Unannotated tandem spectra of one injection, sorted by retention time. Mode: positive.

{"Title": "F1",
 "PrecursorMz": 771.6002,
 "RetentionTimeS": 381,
 "mzs": [579.5344, 580.5377, 581.5400, 582.5444, 754.5585],
 "intensities": [4, 41, 30, 100, 15]}

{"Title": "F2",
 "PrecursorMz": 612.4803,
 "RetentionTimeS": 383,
 "mzs": [57.0745, 133.1030, 149.0912, 167.0305, 183.1382, 195.1000, 207.1034, 213.1119, 223.0930, 225.1134, 251.0946, 269.1021, 279.1608, 287.1104, 356.0763, 444.1786, 447.3867, 457.0155, 465.3959, 465.4163, 477.3824, 477.4114, 493.3904, 499.2385, 500.2453, 521.3829, 539.3957, 549.4503, 556.2988, 556.4240, 567.4595, 577.4388, 577.4935, 577.5440, 595.4412, 612.4816],
 "intensities": [1, 1, 1, 2, 12, 7, 2, 2, 7, 5, 14, 18, 4, 2, 1, 1, 2, 2, 7, 1, 2, 2, 2, 3, 6, 5, 34, 34, 6, 1, 1, 4, 1, 1, 3, 100]}

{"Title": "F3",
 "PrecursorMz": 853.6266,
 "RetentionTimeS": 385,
 "mzs": [88.1109, 102.1292, 175.1206, 198.9748, 266.9927, 292.2283, 341.0286, 358.0487, 358.0766, 447.1177, 449.1165, 463.3940, 575.4280, 579.5109, 579.5311, 579.5538, 580.5288, 580.5632, 730.4425, 766.5166, 775.4891, 790.4983, 792.5037, 793.4897, 793.5360, 793.6008, 794.5056, 795.4787, 795.5157, 823.9888, 853.6223],
 "intensities": [2, 1, 1, 2, 1, 5, 1, 2, 1, 1, 1, 1, 1, 1, 2, 5, 3, 3, 1, 19, 1, 1, 1, 15, 4, 1, 1, 6, 31, 1, 100]}

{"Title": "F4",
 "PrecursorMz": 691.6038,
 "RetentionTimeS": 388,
 "mzs": [88.1117, 301.1404, 413.2650, 691.5960],
 "intensities": [3, 32, 100, 31]}

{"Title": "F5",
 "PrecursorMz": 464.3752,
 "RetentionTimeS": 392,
 "mzs": [74.0975, 102.1297, 165.0319, 341.0401, 343.0125, 354.3778, 381.2176, 381.2272, 417.3313, 431.0832, 436.4498, 447.1153, 447.1287, 447.3346, 447.3567, 447.4042, 464.3723],
 "intensities": [60, 1, 1, 3, 9, 3, 2, 1, 1, 6, 2, 5, 4, 1, 5, 3, 100]}

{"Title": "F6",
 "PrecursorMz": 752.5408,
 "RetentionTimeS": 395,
 "mzs": [474.3763, 579.5311, 580.5373, 671.2416, 752.5513],
 "intensities": [2, 100, 22, 2, 46]}

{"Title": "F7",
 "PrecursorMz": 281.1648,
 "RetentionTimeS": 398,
 "mzs": [93.0316, 122.0320, 123.0349, 149.0239, 150.0256, 151.0284, 160.9941, 205.0827, 206.0891, 207.0904, 281.1657],
 "intensities": [3, 5, 4, 56, 78, 100, 2, 3, 7, 20, 22]}

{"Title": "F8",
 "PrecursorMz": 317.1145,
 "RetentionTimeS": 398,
 "mzs": [59.0623, 98.9745, 102.0892, 102.1277, 128.9553, 136.9263, 196.9214, 197.0661, 256.9596, 256.9776, 257.1200, 317.1134],
 "intensities": [2, 4, 2, 2, 19, 3, 5, 9, 33, 8, 5, 100]}

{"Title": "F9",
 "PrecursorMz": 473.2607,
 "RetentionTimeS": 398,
 "mzs": [59.0634, 301.1259, 301.1439, 413.2363, 413.2679, 438.3559, 473.2630],
 "intensities": [10, 2, 9, 5, 75, 8, 100]}

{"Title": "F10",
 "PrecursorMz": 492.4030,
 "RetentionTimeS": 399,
 "mzs": [60.0837, 101.1068, 102.1277, 363.1625, 391.2863, 475.2948, 492.4076],
 "intensities": [2, 3, 100, 5, 2, 2, 51]}

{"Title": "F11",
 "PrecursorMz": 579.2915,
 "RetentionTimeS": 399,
 "mzs": [253.2559, 301.1392, 579.2898],
 "intensities": [2, 100, 18]}

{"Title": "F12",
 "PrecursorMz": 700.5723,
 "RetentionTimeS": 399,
 "mzs": [185.0798, 313.2726, 327.2849, 413.2894, 427.3045, 441.3192, 441.3575, 455.3311, 523.4677, 523.4923, 537.4865, 551.5082, 580.5291, 602.5221, 665.5092, 665.5543, 683.5254, 700.5707],
 "intensities": [7, 2, 3, 5, 19, 17, 2, 13, 6, 2, 77, 4, 5, 6, 3, 3, 4, 100]}

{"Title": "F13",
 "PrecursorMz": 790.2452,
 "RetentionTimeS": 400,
 "mzs": [237.0764, 237.0867, 267.0029, 281.0498, 281.0649, 297.0825, 341.0116, 355.0679, 371.0738, 371.0906, 371.1115, 429.0848, 445.1063, 445.1297, 459.1355, 462.2983, 503.1042, 519.1429, 579.5528, 605.5510, 605.5869, 730.1425, 730.4438, 741.1864, 741.2119, 755.2025, 787.7345, 790.2386],
 "intensities": [6, 2, 4, 11, 2, 3, 5, 24, 1, 4, 17, 11, 3, 6, 3, 2, 21, 9, 11, 62, 4, 3, 3, 10, 5, 4, 4, 100]}

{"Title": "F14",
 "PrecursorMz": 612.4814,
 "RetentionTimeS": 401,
 "mzs": [57.0729, 139.0384, 183.1381, 193.0874, 195.1011, 211.0979, 213.1123, 223.0965, 251.0894, 269.1049, 279.1585, 297.1734, 355.0786, 447.3870, 451.3730, 465.3925, 493.3782, 499.2375, 500.2350, 500.2593, 533.4598, 539.3913, 549.4520, 556.3086, 567.4644, 577.4515, 577.5349, 595.4604, 612.4841],
 "intensities": [1, 9, 16, 1, 14, 1, 1, 9, 1, 3, 10, 3, 1, 1, 1, 10, 3, 2, 2, 2, 4, 5, 45, 5, 16, 6, 2, 12, 100]}

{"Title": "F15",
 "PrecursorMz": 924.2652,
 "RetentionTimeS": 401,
 "mzs": [147.0650, 207.0322, 221.0840, 223.0632, 266.9994, 281.0514, 297.0824, 341.0185, 355.0709, 371.1020, 415.0371, 429.0892, 445.1207, 503.1079, 519.1389, 577.1272, 593.1606, 651.1466, 667.1777, 873.2022, 889.2338, 921.3223, 924.2709],
 "intensities": [1, 1, 2, 3, 4, 9, 3, 12, 34, 36, 2, 31, 23, 5, 5, 1, 1, 2, 1, 1, 21, 1, 100]}

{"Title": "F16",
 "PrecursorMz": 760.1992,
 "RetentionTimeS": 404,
 "mzs": [184.0738, 207.0326, 223.0639, 266.9992, 281.0511, 297.0833, 341.0171, 355.0700, 371.1012, 373.0816, 429.0912, 445.1210, 447.0959, 760.1988],
 "intensities": [1, 2, 5, 7, 8, 2, 7, 41, 50, 1, 13, 12, 1, 100]}

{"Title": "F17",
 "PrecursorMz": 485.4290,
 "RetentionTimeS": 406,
 "mzs": [59.0651, 88.1150, 468.3780, 485.4240],
 "intensities": [23, 2, 28, 100]}

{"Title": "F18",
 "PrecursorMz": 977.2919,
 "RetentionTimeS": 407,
 "mzs": [71.0605, 620.3058, 699.4855, 699.5191, 750.9625, 873.3762, 890.5720, 890.6246, 917.4216, 917.4497, 917.4973, 917.5823, 959.0765, 977.2776],
 "intensities": [9, 16, 8, 4, 2, 5, 7, 5, 12, 13, 7, 27, 7, 100]}

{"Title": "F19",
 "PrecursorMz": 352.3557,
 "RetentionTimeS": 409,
 "mzs": [74.0981, 86.0963, 167.0711, 201.0515, 210.1648, 279.0964, 335.1570, 352.3571],
 "intensities": [32, 1, 1, 1, 1, 2, 1, 100]}

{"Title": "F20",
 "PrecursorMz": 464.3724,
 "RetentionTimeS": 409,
 "mzs": [74.0975, 88.1132, 207.0301, 301.1271, 309.2463, 342.0186, 343.0205, 354.3676, 377.2204, 382.4067, 417.3311, 431.1034, 436.4637, 447.1097, 447.1375, 447.3240, 447.3466, 447.3807, 464.3712],
 "intensities": [53, 3, 2, 1, 1, 1, 5, 5, 1, 10, 1, 3, 1, 3, 1, 2, 1, 2, 100]}

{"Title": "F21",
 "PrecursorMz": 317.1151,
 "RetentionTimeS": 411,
 "mzs": [59.0623, 88.1127, 98.9748, 102.0926, 102.1302, 128.9511, 156.0616, 196.9302, 196.9926, 197.0780, 197.0957, 213.0661, 219.0722, 233.1404, 239.0899, 239.1069, 246.2167, 256.9636, 256.9897, 257.1106, 257.1261, 257.1519, 257.2488, 261.0823, 275.1376, 282.1339, 282.2389, 282.2584, 298.9289, 299.0522, 299.1535, 299.2182, 300.1576, 300.2249, 300.2603, 317.1132],
 "intensities": [3, 3, 3, 2, 1, 3, 1, 2, 1, 5, 4, 4, 1, 2, 2, 4, 2, 24, 1, 1, 3, 1, 3, 2, 7, 1, 2, 1, 1, 1, 1, 3, 3, 4, 3, 100]}

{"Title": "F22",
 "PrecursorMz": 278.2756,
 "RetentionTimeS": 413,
 "mzs": [98.9756, 121.0283, 149.0230, 158.0115, 205.0856],
 "intensities": [4, 3, 100, 8, 24]}

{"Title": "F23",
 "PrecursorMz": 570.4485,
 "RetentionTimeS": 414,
 "mzs": [371.2179, 478.5126, 485.3975, 513.3873, 514.3837, 514.4204, 535.1561, 553.4056, 570.4518],
 "intensities": [2, 6, 4, 4, 78, 4, 2, 3, 100]}

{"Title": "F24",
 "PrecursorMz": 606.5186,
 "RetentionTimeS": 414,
 "mzs": [59.0631, 239.1514, 529.8846, 571.4583, 589.4221, 606.5202],
 "intensities": [9, 2, 2, 1, 3, 100]}

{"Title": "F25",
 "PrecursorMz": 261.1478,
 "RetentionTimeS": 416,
 "mzs": [54.9906, 98.9755, 99.9784, 122.1027, 129.0597, 140.0020, 141.0030, 142.0821, 158.9926, 159.0317, 159.0386, 159.9767, 160.0022, 160.0373, 171.0889, 200.0569, 201.0494, 201.0670, 203.1110],
 "intensities": [13, 100, 28, 5, 5, 23, 9, 3, 37, 32, 9, 6, 6, 38, 6, 14, 10, 17, 6]}

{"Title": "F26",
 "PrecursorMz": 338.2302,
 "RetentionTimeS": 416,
 "mzs": [59.0619, 60.0668, 60.0828, 83.0873, 149.0243, 149.1367, 167.0798, 209.1581, 256.2646, 280.0983, 296.1949, 303.2257, 303.3036, 321.1960, 321.3170],
 "intensities": [100, 12, 15, 3, 3, 3, 3, 2, 5, 3, 2, 4, 10, 2, 13]}

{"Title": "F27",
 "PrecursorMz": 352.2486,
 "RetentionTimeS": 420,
 "mzs": [74.0976, 86.0973, 279.0937, 335.2772, 352.2470],
 "intensities": [100, 3, 5, 2, 76]}

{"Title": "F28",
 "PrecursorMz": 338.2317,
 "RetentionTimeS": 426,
 "mzs": [59.0629, 60.0653, 60.0808, 60.0871, 69.0764, 81.0699, 107.0851, 109.0983, 205.0810, 255.1393, 256.2606, 261.0641, 279.1676, 280.1036, 303.1950, 303.2999, 321.2870, 321.3160, 338.2329],
 "intensities": [100, 19, 8, 12, 4, 3, 3, 3, 5, 12, 11, 4, 6, 7, 10, 9, 4, 29, 38]}

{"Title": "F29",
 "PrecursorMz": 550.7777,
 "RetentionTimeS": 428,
 "mzs": [59.0634, 264.2707, 534.5234],
 "intensities": [4, 37, 100]}

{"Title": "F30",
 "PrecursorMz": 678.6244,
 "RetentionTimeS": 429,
 "mzs": [85.0767, 125.1055, 127.0987, 221.1435, 273.2279, 283.1677, 291.2337, 535.5090, 580.5228, 580.5529, 596.4971, 601.4401, 661.4550, 661.5010, 678.6218],
 "intensities": [2, 5, 70, 2, 7, 2, 8, 8, 20, 44, 5, 11, 74, 3, 100]}

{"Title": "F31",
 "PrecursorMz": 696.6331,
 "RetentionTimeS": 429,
 "mzs": [70.0670, 112.0890, 145.1080, 264.2646, 265.2699, 534.5350, 535.5291, 553.5393, 577.5065, 577.5320, 577.5631, 579.5245, 579.5423, 580.5421, 581.5381, 591.4886, 595.5385, 636.5054, 636.5374, 679.4263, 679.5135, 696.6367],
 "intensities": [3, 5, 49, 4, 6, 3, 14, 2, 3, 6, 2, 2, 10, 6, 100, 2, 14, 3, 3, 2, 2, 43]}

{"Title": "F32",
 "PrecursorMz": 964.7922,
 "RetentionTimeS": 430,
 "mzs": [413.2638, 574.5159, 964.7911],
 "intensities": [19, 100, 54]}

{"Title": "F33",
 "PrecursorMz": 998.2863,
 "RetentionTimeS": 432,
 "mzs": [147.0649, 207.0316, 221.0832, 223.0630, 266.9989, 281.0508, 295.1025, 297.0815, 341.0179, 355.0697, 371.1011, 415.0372, 429.0885, 445.1199, 503.1070, 519.1381, 577.1247, 593.1570, 651.1437, 725.1624, 741.1948, 947.2189, 963.2514, 964.2556, 995.1019, 998.2870],
 "intensities": [1, 1, 2, 2, 4, 9, 1, 2, 10, 26, 31, 2, 23, 21, 13, 4, 1, 1, 1, 1, 1, 1, 20, 1, 1, 100]}

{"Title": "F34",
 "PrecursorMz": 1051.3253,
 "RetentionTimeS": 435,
 "mzs": [71.0619, 492.3369, 574.5144, 576.5198, 661.5014, 720.5778, 725.5146, 726.4927, 762.5788, 762.6132, 763.5755, 763.6119, 764.5145, 764.5528, 764.5957, 765.5014, 765.6088, 767.5920, 775.6095, 781.5839, 784.5416, 784.5856, 785.5605, 785.5922, 786.5856, 786.6376, 787.5732, 990.5525, 991.4034, 991.5732, 1007.5214, 1016.5540, 1034.6053, 1034.7428, 1047.9556, 1051.3127],
 "intensities": [8, 1, 3, 3, 1, 1, 1, 1, 1, 3, 1, 1, 2, 1, 1, 2, 1, 1, 2, 1, 1, 11, 5, 3, 2, 1, 3, 1, 3, 2, 1, 1, 1, 1, 1, 100]}

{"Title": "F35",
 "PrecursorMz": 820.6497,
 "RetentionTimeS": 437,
 "mzs": [184.0735, 762.6006, 820.6544],
 "intensities": [11, 100, 19]}

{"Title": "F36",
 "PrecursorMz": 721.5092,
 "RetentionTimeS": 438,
 "mzs": [579.5349, 580.5375],
 "intensities": [14, 100]}

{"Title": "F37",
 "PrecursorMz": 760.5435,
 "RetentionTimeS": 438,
 "mzs": [184.0720, 253.2437, 355.0668, 445.2032, 446.1986, 463.2100, 492.3394, 492.3808, 574.5186, 579.5309, 579.5695, 580.5377, 580.5731, 603.8940, 603.9218, 604.3971, 625.4323, 628.2592, 628.3023, 671.2833, 671.3104, 671.3299, 715.4556, 717.4728, 739.0323, 758.4835, 758.5101, 760.5488],
 "intensities": [2, 1, 1, 8, 1, 1, 8, 1, 1, 23, 5, 5, 1, 2, 1, 2, 2, 3, 2, 2, 3, 2, 6, 3, 3, 2, 2, 100]}

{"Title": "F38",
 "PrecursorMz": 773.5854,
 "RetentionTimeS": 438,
 "mzs": [184.0736, 579.5211, 579.5417, 601.5228, 725.5060, 762.5989, 763.6013, 773.5865],
 "intensities": [15, 2, 2, 10, 16, 100, 14, 11]}

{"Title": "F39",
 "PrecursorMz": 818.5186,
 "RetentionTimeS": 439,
 "mzs": [432.2125, 445.2024, 488.2486, 715.4573, 758.5018, 818.5215],
 "intensities": [2, 5, 2, 16, 100, 37]}

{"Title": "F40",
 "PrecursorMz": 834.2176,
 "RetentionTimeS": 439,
 "mzs": [207.0302, 223.0634, 267.0002, 281.0504, 297.0811, 341.0171, 355.0704, 371.1002, 429.0880, 445.1197, 447.0995, 503.1060, 774.4775, 834.2197],
 "intensities": [1, 4, 4, 7, 2, 9, 26, 28, 13, 16, 2, 1, 2, 100]}

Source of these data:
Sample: material: lipid standards; run type: standard; method: QTOF positive mode
Title: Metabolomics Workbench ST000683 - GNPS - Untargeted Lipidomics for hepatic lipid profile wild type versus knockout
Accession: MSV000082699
